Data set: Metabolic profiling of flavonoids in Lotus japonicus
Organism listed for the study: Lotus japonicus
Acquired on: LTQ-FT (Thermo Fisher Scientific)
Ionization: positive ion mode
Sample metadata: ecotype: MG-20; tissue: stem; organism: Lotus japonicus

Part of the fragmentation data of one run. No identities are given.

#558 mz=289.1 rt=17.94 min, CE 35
strong (>30%): 68.0 89.8 94.6 96.2 97.4 102.5 103.5 106.0 106.9 110.0 126.7 127.0 127.4 130.1 137.8 140.9 145.3 153.9 167.9 168.8 185.3 192.8 196.5 197.7 209.3 220.4 246.7 259.1

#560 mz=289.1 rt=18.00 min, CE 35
strong (>30%): 71.7 72.1 72.4 73.8 81.7 83.0 83.5 84.6 89.1 105.7 110.1 115.3 115.7 117.8 125.4 127.0 158.0 158.6 170.0 188.1 189.3 201.9 202.3 214.5 223.5 233.3 271.7 286.8

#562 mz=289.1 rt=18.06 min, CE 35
strong (>30%): 77.7 84.5 91.1 91.7 94.4 99.3 107.1 111.3 112.9 113.1 118.9 120.9 121.4 122.8 127.0 131.4 143.1 152.5 163.3 166.8 176.5 190.9 201.5 201.9 203.5 217.1 237.7 289.5

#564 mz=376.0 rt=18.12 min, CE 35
strong (>30%): 308.0
medium (5-30%): 154.0 308.0

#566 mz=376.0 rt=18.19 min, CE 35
strong (>30%): 308.0
medium (5-30%): 308.0
weak (<5%): 154.0

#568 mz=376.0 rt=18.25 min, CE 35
strong (>30%): 308.0
medium (5-30%): 308.0
weak (<5%): 154.0

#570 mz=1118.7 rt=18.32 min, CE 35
strong (>30%): 295.4 303.2 316.0 316.1 329.9 373.6 378.2 435.6 438.3 512.0 541.1 542.0 563.3 577.4 578.0 601.5 642.7 754.7 765.1 790.3 872.1 898.7 907.3 928.9 983.3 1027.9 1043.5 1113.1

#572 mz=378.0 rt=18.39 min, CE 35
strong (>30%): 310.0
medium (5-30%): 155.0
weak (<5%): 103.3

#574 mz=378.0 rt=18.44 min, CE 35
strong (>30%): 310.0
medium (5-30%): 155.0
weak (<5%): 103.3

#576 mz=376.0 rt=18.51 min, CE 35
strong (>30%): 308.0
medium (5-30%): 308.0
weak (<5%): 154.0

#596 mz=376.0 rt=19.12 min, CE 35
strong (>30%): 308.0
medium (5-30%): 154.0 308.0

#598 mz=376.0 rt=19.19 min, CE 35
strong (>30%): 308.0
medium (5-30%): 308.0
weak (<5%): 154.0
